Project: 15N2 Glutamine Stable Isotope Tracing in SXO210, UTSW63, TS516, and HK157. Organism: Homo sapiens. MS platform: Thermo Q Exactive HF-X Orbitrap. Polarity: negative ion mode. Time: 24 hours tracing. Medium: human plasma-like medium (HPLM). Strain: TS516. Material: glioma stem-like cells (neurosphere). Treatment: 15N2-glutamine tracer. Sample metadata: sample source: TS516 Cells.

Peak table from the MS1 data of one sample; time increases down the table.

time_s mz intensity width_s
563 101.024 3.2e5 37
563 103.003 2.0e5 11
563 335.047 1.1e5 11
563 289.033 8.6e4 12
563 93.009 8.1e4 19
563 426.077 6.8e4 8
563 78.960 3.5e4 15
564 230.045 5.1e5 13
564 425.080 1.9e5 9
564 276.949 6.6e4 30
564 187.986 5.6e4 12
564 160.975 4.9e4 13
565 135.031 5.6e5 11
565 228.983 3.3e5 11
565 116.928 1.6e5 14
565 229.056 1.3e5 14
565 159.031 9.4e4 12
565 224.854 8.4e4 23
565 168.948 7.7e4 25
565 229.029 5.9e4 9
565 364.960 5.6e4 35
565 229.037 5.4e4 14
565 213.018 5.2e4 21
565 384.831 4.7e4 63
565 267.027 4.6e4 21
565 288.985 3.9e4 8
565 447.062 3.7e4 7
566 229.041 2.4e5 9
566 229.111 2.2e5 15
566 267.003 6.1e4 12
566 333.033 3.7e4 13
568 229.054 1.3e5 12
568 137.996 9.7e4 79
568 158.970 9.6e4 280
568 202.037 8.9e4 18
568 229.066 6.6e4 14
568 448.989 3.7e4 60
569 380.934 6.0e4 26
569 119.011 5.9e4 26
569 119.037 5.5e4 11
569 96.977 5.0e4 30
569 133.003 4.6e4 27
569 408.891 4.2e4 28
569 260.918 4.1e4 25
569 222.015 3.8e4 28
569 211.964 3.7e4 19
569 376.908 3.6e4 15
570 134.047 1.0e5 95
570 283.054 4.6e4 34
570 119.031 4.5e4 86
570 212.075 4.3e4 81
570 126.002 3.7e4 7
570 238.984 3.5e4 8
571 89.024 6.2e5 36
571 236.999 7.8e4 7
571 252.973 7.5e4 8
572 199.969 1.2e5 12
572 321.063 9.7e4 7
572 154.996 7.6e4 8
572 392.942 5.0e4 13
572 116.071 3.5e4 54
574 314.965 4.8e5 11
574 133.042 4.4e5 6
574 132.985 4.2e5 9
574 235.991 3.0e5 9
574 71.014 1.8e5 11
574 313.969 1.3e5 11
574 133.023 8.2e4 7
574 116.959 6.3e4 73
574 237.987 6.2e4 11
574 224.856 6.1e4 14
574 315.964 4.5e4 8
574 139.975 4.3e4 100
574 85.999 3.9e4 23
574 239.059 3.8e4 27
574 316.962 3.6e4 7
574 138.987 3.5e4 23
575 588.026 1.3e5 11
575 159.066 4.0e4 25
576 363.048 6.7e5 8
576 566.043 6.2e5 9
576 587.029 2.4e5 9
576 384.032 1.4e5 11
576 603.003 1.1e5 11
576 385.029 1.0e5 9
576 241.012 9.2e4 11
576 401.003 5.7e4 8
576 624.985 5.5e4 12
576 609.012 4.5e4 9
576 148.015 4.0e4 54
576 157.994 4.0e4 70
577 210.007 5.3e5 6
577 139.999 2.3e5 19
577 291.083 8.2e4 9
577 319.043 4.9e4 9
577 482.009 4.9e4 9
577 194.996 4.7e4 6
578 182.996 8.1e4 7
578 400.006 7.9e4 11
579 137.998 9.5e4 7
582 87.045 6.4e5 5
583 116.928 2.1e5 6
583 168.949 6.4e4 8
583 228.983 3.8e4 27
584 117.055 3.5e4 75
585 217.029 2.2e5 49
585 204.970 1.4e5 62
585 356.898 5.4e4 93
585 418.901 4.1e4 47
588 116.928 2.2e5 5
588 180.952 5.6e4 52
588 237.124 3.6e4 89
589 362.906 4.8e4 65
590 152.986 1.1e5 8
591 286.912 1.2e5 45
591 288.909 6.5e4 46
591 233.924 6.4e4 49
591 176.033 4.2e4 8
591 171.066 4.0e4 68
592 116.972 1.7e5 67
592 175.036 3.5e4 7
593 208.934 6.7e5 49
593 116.928 2.3e5 6
593 329.924 3.9e4 54
593 229.043 3.8e4 7
595 101.042 3.7e4 174
596 293.486 5.6e4 14
596 200.986 4.1e4 11
597 338.066 1.0e5 9
597 634.123 5.9e4 12
597 339.063 4.4e4 8
597 650.098 3.8e4 8
598 157.999 1.4e5 72
598 527.970 1.3e5 15
598 263.475 1.2e5 16
598 633.126 7.2e4 13
598 565.926 5.2e4 15
598 141.020 4.7e4 20
598 671.082 4.7e4 11
598 649.101 4.2e4 11
598 655.108 4.1e4 8
598 280.957 4.0e4 47
598 527.958 4.0e4 14
598 165.040 3.8e4 77
598 237.091 3.5e4 49
598 378.880 3.5e4 54
599 505.988 5.2e5 14
599 611.144 3.1e5 12
599 612.141 2.0e5 9
599 305.068 1.5e5 11
599 543.944 5.6e4 14
599 549.952 4.7e4 16
599 291.083 4.1e4 11
601 210.931 2.8e5 49
601 506.984 1.9e5 12
601 241.980 1.2e5 9
601 587.979 7.6e4 19
601 135.031 4.2e4 18
601 424.976 3.8e4 12
602 402.995 2.5e5 9
602 403.992 1.3e5 11
602 225.005 1.3e5 133
602 404.988 6.9e4 11
602 168.949 6.3e4 7
604 236.023 1.6e5 8
604 328.984 5.9e4 46
604 263.012 4.3e4 56
604 339.927 4.3e4 65
605 116.928 2.8e5 14
606 220.887 1.1e5 66
606 209.934 7.6e4 51
606 140.986 5.0e4 8
606 154.966 3.6e4 29
606 234.921 3.5e4 49
606 172.915 3.5e4 40
606 73.018 3.5e4 31
609 589.071 4.2e4 11
609 400.924 3.8e4 24
610 254.961 7.7e4 66
611 313.931 6.2e4 21
611 588.075 3.7e4 11
611 94.998 3.6e4 110
612 232.924 3.5e5 49
612 220.944 2.1e5 65
612 318.921 7.1e4 55
612 155.947 5.7e4 54
612 402.011 4.9e4 13
612 384.951 4.2e4 16
612 538.860 3.6e4 22
613 154.947 6.3e5 49
613 173.957 2.6e5 51
613 246.981 1.8e5 63
613 174.954 1.5e5 51
613 235.953 1.4e5 47
613 302.947 1.1e5 47
613 223.020 7.7e4 53
613 278.928 6.8e4 45
613 242.052 4.7e4 42
613 456.857 4.2e4 61
613 292.946 3.8e4 44
613 101.079 3.6e4 87
615 215.033 7.6e5 49
615 340.924 1.2e5 70
615 344.958 1.0e5 45
615 236.918 8.9e4 68
615 360.932 5.8e4 42
615 286.973 5.8e4 49
615 368.919 4.2e4 40
615 73.041 3.6e4 48
615 275.088 3.5e4 7
616 232.979 2.2e5 53
616 262.955 2.0e5 69
616 181.000 1.6e5 23
616 170.991 5.1e4 14
616 178.934 3.6e4 53
617 116.928 3.5e5 8
617 156.944 4.4e4 41
617 310.902 4.3e4 40
617 141.020 3.6e4 7
618 174.962 3.8e4 49
618 238.994 3.5e4 9
619 194.906 5.8e5 47
619 176.994 7.4e4 38
619 286.916 7.1e4 24
619 149.009 7.0e4 63
621 204.989 9.0e4 16
621 204.913 8.3e4 68
622 124.999 5.4e5 5
622 325.065 3.5e5 9
622 363.021 1.4e5 7
622 197.958 3.5e4 7
623 341.039 1.7e5 8
623 347.047 1.1e5 7
623 326.062 9.2e4 9
623 445.024 4.9e4 7
623 86.025 4.7e4 32
623 132.995 4.6e4 13
623 348.044 3.9e4 6
624 286.070 7.0e5 6
624 261.072 4.8e5 7
624 210.972 1.9e5 9
624 96.009 1.7e5 7
624 198.954 1.3e5 39
624 146.046 1.2e5 7
624 158.009 7.8e4 13
624 224.853 7.3e4 10
624 88.972 5.5e4 13
624 342.036 5.3e4 7
624 290.946 5.3e4 12
624 226.035 5.1e4 5
624 89.003 4.6e4 13
624 129.032 3.7e4 6
625 247.057 2.6e5 7
625 287.953 2.2e5 9
625 366.926 1.7e5 6
625 270.939 1.3e5 9
625 423.033 1.0e5 6
625 289.949 9.0e4 7
625 403.008 6.5e4 10
625 248.054 6.4e4 10
625 445.014 5.9e4 9
625 209.976 4.3e4 14
625 269.942 3.8e4 6
625 102.056 3.5e4 39
626 216.919 3.1e5 10
626 208.937 6.5e4 7
626 210.007 6.0e4 10
626 460.989 5.2e4 6
626 355.058 4.3e4 8
626 338.914 3.7e4 9
628 232.883 7.3e5 6
628 200.945 4.0e5 12
628 276.847 3.9e5 8
628 134.916 2.9e5 8
628 254.865 2.4e5 7
628 97.959 2.4e5 6
628 336.859 2.0e5 6
628 178.963 1.7e5 9
628 218.905 1.6e5 6
628 374.814 1.6e5 6
628 298.922 1.4e5 12
628 312.894 1.3e5 9
628 358.850 1.2e5 8
628 224.854 9.8e4 23
628 456.808 9.4e4 5
628 358.840 8.7e4 6
628 176.933 8.1e4 5
628 434.752 7.1e4 8
628 217.948 6.7e4 6
628 372.970 6.3e4 8
628 154.918 5.9e4 10
628 234.879 5.8e4 5
628 240.937 5.5e4 12
628 426.997 5.2e4 8
628 278.911 5.1e4 5
628 380.822 4.7e4 6
628 314.890 4.4e4 9
628 390.798 3.7e4 6
629 196.923 4.6e5 5
629 389.050 3.3e5 6
629 238.891 3.0e5 7
629 98.964 2.7e5 6
629 260.873 2.3e5 7
629 218.944 2.2e5 8
629 79.957 2.0e5 7
629 292.821 2.0e5 8
629 359.040 1.7e5 6
629 254.911 1.7e5 6
629 253.914 1.7e5 7
629 354.061 1.6e5 9
629 196.885 1.5e5 5
629 352.833 1.5e5 6
629 330.892 1.4e5 6
629 175.937 9.6e4 6
629 396.796 9.4e4 6
629 374.824 9.0e4 7
629 356.888 7.4e4 8
629 430.863 7.1e4 10
629 412.770 7.0e4 6
629 418.778 6.9e4 7
629 494.763 6.8e4 5
629 390.788 6.8e4 5
629 296.921 6.7e4 5
629 327.015 6.4e4 6
629 385.110 4.3e4 107
629 604.070 4.3e4 10
629 300.892 4.1e4 14
629 308.048 3.8e4 5
629 126.002 3.7e4 73
630 270.925 4.4e5 7
630 200.986 1.9e5 10
630 348.902 1.4e5 6
630 342.876 6.7e4 7
630 294.993 6.6e4 8
630 254.991 6.2e4 6
630 330.863 5.2e4 10
630 335.902 4.5e4 32
630 271.925 4.3e4 5
630 72.009 4.2e4 26
630 204.005 3.9e4 26
630 396.865 3.7e4 19
630 132.982 3.6e4 82
631 343.994 4.9e5 12
631 191.019 3.6e5 18
631 361.007 1.6e5 15
631 282.948 1.1e5 13
631 316.044 6.6e4 16
631 256.911 6.4e4 10
631 262.076 6.4e4 10
631 169.031 5.3e4 13
631 314.965 5.3e4 7
631 333.971 4.7e4 12
631 360.011 4.6e4 15
631 109.942 4.4e4 23
631 203.067 4.3e4 6
631 337.898 4.1e4 59
631 171.041 3.8e4 9
632 138.970 4.8e5 7
632 116.928 4.2e5 15
632 289.067 1.1e5 5
632 314.896 6.4e4 12
632 322.883 3.6e4 9
633 187.026 1.4e5 18
635 208.934 6.6e5 48
635 154.947 5.8e5 6
635 210.931 2.3e5 87
635 160.015 1.4e5 22
635 233.924 6.8e4 50
635 209.934 5.8e4 38
635 213.989 5.2e4 18
637 116.928 5.7e5 5
637 232.924 3.9e5 91
637 360.932 7.1e4 56
637 276.931 6.8e4 106
637 356.898 5.2e4 9
638 96.969 7.3e5 25
638 124.999 5.7e5 32
638 236.918 1.0e5 213
638 155.947 6.9e4 90
638 242.051 5.4e4 86
638 280.957 4.1e4 100
638 238.910 3.5e4 90
639 154.947 6.5e5 21
639 246.981 2.0e5 211
639 172.915 3.8e4 41
639 205.052 3.5e4 36
640 340.924 1.2e5 138
640 168.985 5.3e4 45
640 180.005 4.0e4 32
643 235.953 1.3e5 89
643 286.912 1.2e5 52
643 443.014 8.0e4 13
643 313.931 7.2e4 60
643 176.983 4.1e4 68
643 172.953 3.9e4 15
644 116.972 1.8e5 139
644 76.970 1.7e5 104
644 442.017 9.9e4 14
644 204.913 8.0e4 121
645 292.891 7.6e4 87
